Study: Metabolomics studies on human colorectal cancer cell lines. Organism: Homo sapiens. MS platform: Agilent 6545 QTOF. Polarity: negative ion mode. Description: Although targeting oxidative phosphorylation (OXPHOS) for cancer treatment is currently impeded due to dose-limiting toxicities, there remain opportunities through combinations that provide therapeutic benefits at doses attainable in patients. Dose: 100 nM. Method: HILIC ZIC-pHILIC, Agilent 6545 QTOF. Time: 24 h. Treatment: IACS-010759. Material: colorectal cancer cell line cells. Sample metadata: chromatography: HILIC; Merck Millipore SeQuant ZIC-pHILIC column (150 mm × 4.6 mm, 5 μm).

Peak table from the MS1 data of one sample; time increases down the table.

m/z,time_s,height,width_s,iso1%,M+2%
353.100,986,2.6e3,12,-,-
189.033,986,3.8e3,12,-,-
717.056,986,2.4e3,8,-,-
95.953,986,2.3e3,10,-,-
350.060,987,6.1e3,23,-,-
416.111,987,4.0e3,26,-,-
417.210,987,2.7e3,30,-,-
438.982,987,2.5e3,20,-,-
283.029,988,1.1e4,51,-,-
252.014,988,6.3e3,18,-,-
238.127,988,2.9e3,45,-,-
303.543,988,2.6e3,22,-,-
544.991,988,2.2e3,16,-,-
283.048,988,5.1e3,51,-,-
342.024,988,4.0e3,24,-,-
360.009,988,3.5e3,27,-,-
252.033,988,3.4e3,16,-,-
695.076,988,3.3e3,17,-,-
191.017,988,3.0e3,53,-,-
226.082,988,2.1e3,18,-,-
435.106,989,7.3e3,11,-,-
302.098,989,4.5e3,14,-,-
659.117,989,3.3e3,10,-,-
99.045,989,2.2e3,7,-,-
282.056,989,2.2e3,24,-,-
361.028,990,6.4e3,24,-,-
418.098,990,3.4e3,7,-,-
681.104,990,2.8e3,18,-,-
302.120,990,2.7e3,14,-,-
463.091,990,2.6e3,21,-,-
494.993,990,2.2e3,20,-,-
198.088,990,4.7e3,20,-,-
1030.148,990,3.3e3,18,56,-
144.066,991,6.9e3,21,-,-
242.073,991,6.4e3,37,-,-
344.037,991,4.9e3,20,-,-
488.026,991,4.7e3,16,-,-
144.081,991,3.1e3,8,-,-
242.098,991,3.1e3,20,-,-
152.535,991,2.3e3,21,-,-
488.051,991,2.3e3,9,-,-
366.040,992,3.5e3,21,-,-
410.048,992,3.5e3,19,-,-
659.137,992,3.2e3,11,-,-
185.056,992,3.1e3,20,-,-
129.038,992,2.6e3,20,-,-
112.041,992,2.4e3,23,-,-
302.043,992,2.3e3,21,-,-
342.046,992,2.2e3,25,-,-
1008.167,992,4.0e3,16,-,-
216.098,992,3.2e3,18,-,-
659.151,992,3.1e3,8,-,-
436.109,992,2.1e3,11,-,-
986.185,993,6.2e3,16,46,32
210.106,993,4.1e3,18,-,-
170.999,993,4.0e3,18,-,-
282.034,993,3.7e3,44,-,-
170.061,993,3.0e3,18,-,-
232.065,993,2.7e3,18,-,-
410.071,993,2.3e3,10,-,-
964.203,994,8.9e3,14,-,-
170.046,994,4.9e3,17,-,-
160.023,994,4.5e3,20,-,-
87.057,994,3.9e3,24,-,-
198.104,994,2.4e3,20,-,-
210.088,995,7.4e3,20,-,-
228.116,995,6.6e3,18,-,-
153.067,995,5.1e3,19,-,-
942.221,995,5.1e3,14,43,-
141.067,995,4.2e3,20,-,-
205.052,995,3.3e3,37,-,-
153.082,995,3.0e3,20,-,-
673.095,995,2.9e3,18,-,-
494.125,995,2.6e3,13,-,-
188.035,996,4.3e3,16,-,-
651.114,996,3.5e3,17,44,-
86.024,996,3.4e3,24,-,-
171.076,996,2.8e3,25,-,-
100.077,996,2.7e3,15,-,-
164.037,996,2.3e3,6,-,-
197.074,996,2.3e3,22,-,-
295.026,996,2.3e3,7,-,-
161.061,996,9.6e3,32,-,-
637.140,996,7.2e3,15,-,-
965.205,996,3.8e3,15,63,-
99.069,996,3.0e3,20,-,-
255.081,996,2.4e3,18,-,-
321.087,997,9.0e3,23,-,-
260.107,997,5.4e3,20,-,-
184.109,997,4.2e3,22,-,-
141.081,997,2.7e3,19,-,-
155.097,997,2.6e3,20,-,-
309.038,997,2.4e3,18,-,-
483.733,997,2.2e3,36,74,-
261.072,998,1.0e4,18,-,-
130.062,998,5.4e3,20,-,-
262.087,998,5.0e3,20,-,-
199.090,998,2.3e3,21,-,-
611.139,998,2.2e3,16,-,-
254.097,998,7.1e3,18,-,-
197.056,998,4.7e3,20,-,-
173.002,998,2.4e3,6,-,-
295.022,998,2.4e3,14,-,-
177.034,999,9.5e3,13,-,-
160.007,999,8.6e3,20,-,-
288.084,999,8.3e3,20,-,-
99.057,999,6.4e3,20,-,-
155.083,999,5.5e3,20,-,-
181.061,999,3.2e3,23,-,-
111.004,999,2.8e3,8,-,-
199.072,999,2.6e3,20,-,-
261.091,1000,5.6e3,18,-,-
243.061,1000,4.1e3,19,-,-
162.040,1000,4.9e3,16,-,-
529.045,1000,3.5e3,18,-,-
416.111,1000,2.6e3,13,-,-
444.995,1000,2.4e3,14,-,-
1125.284,1000,2.2e3,9,-,-
796.222,1001,6.1e3,11,40,20
818.204,1001,5.8e3,9,42,-
175.060,1001,3.1e3,46,-,-
130.076,1001,2.4e3,21,-,-
110.985,1001,2.4e3,14,-,-
144.046,1002,4.3e3,43,-,-
862.169,1002,3.5e3,10,-,-
326.030,1002,3.0e3,41,-,-
369.110,1002,2.3e3,32,-,-
511.123,1003,7.5e3,13,24,-
468.127,1003,5.2e3,15,29,-
840.185,1003,4.1e3,10,-,-
204.053,1003,3.0e3,17,-,-
232.942,1003,2.5e3,22,-,-
555.087,1003,2.1e3,9,-,-
171.013,1003,2.1e3,10,-,-
206.012,1004,2.9e3,18,-,-
310.123,1004,2.7e3,15,-,-
511.147,1005,4.0e3,4,-,-
489.166,1005,3.7e3,11,-,-
418.098,1005,3.2e3,4,-,-
1001.268,1005,2.2e3,7,-,-
366.130,1005,7.4e3,24,-,-
694.189,1005,3.6e3,9,34,-
233.039,1005,2.2e3,14,-,-
382.100,1005,2.1e3,15,-,-
489.140,1006,8.0e3,11,-,-
533.104,1006,4.3e3,9,-,-
295.092,1006,3.1e3,14,-,-
533.130,1006,2.8e3,9,-,-
179.072,1007,6.1e3,9,-,-
265.082,1007,3.4e3,18,-,-
175.041,1007,1.0e4,19,12,-
417.094,1008,1.1e4,3,-,-
603.984,1008,2.4e3,33,-,-
174.953,1009,5.4e3,11,-,-
195.067,1009,5.3e3,15,-,-
167.051,1009,6.9e3,11,-,-
115.016,1009,6.4e3,18,-,-
280.054,1009,2.7e3,5,-,-
154.061,1009,2.4e3,10,-,-
219.050,1009,2.3e3,20,-,-
152.012,1010,5.7e3,19,-,-
189.037,1010,3.1e3,26,-,-
223.170,1010,2.7e3,64,-,-
427.124,1010,2.3e3,14,-,-
368.129,1011,3.8e3,5,-,-
152.027,1011,2.7e3,14,-,-
548.189,1011,2.5e3,11,-,-
133.014,1011,2.2e3,15,-,-
280.035,1011,4.1e3,13,-,-
122.998,1012,7.6e3,20,-,-
449.106,1012,2.7e3,11,-,-
61.004,1013,4.1e3,15,-,-
534.158,1013,3.6e3,11,-,-
373.082,1013,3.2e3,47,-,-
118.952,1013,2.9e3,16,-,-
494.993,1013,2.5e3,10,-,-
60.994,1013,6.3e3,17,-,-
174.949,1013,5.6e3,12,-,-
444.995,1013,2.3e3,11,-,-
123.993,1014,8.3e3,20,-,-
327.111,1014,5.3e3,24,-,-
180.952,1014,4.3e3,14,-,-
85.030,1015,5.8e3,39,-,-
177.056,1015,1.0e4,20,11,-
351.093,1015,5.8e3,14,-,-
174.963,1015,4.3e3,12,-,-
351.114,1015,2.9e3,11,-,-
531.154,1015,2.2e3,16,-,-
703.195,1016,2.9e3,12,-,-
864.273,1017,2.3e3,9,37,-
366.129,1017,4.6e3,19,-,-
681.212,1017,4.3e3,12,36,-
129.019,1018,4.5e3,25,-,-
329.112,1019,6.5e3,16,22,-
368.130,1019,3.0e3,16,-,-
850.245,1019,2.3e3,13,-,-
191.055,1020,5.7e3,21,-,-
667.183,1020,3.1e3,9,-,-
498.146,1020,3.0e3,14,32,-
193.052,1020,2.2e3,20,-,-
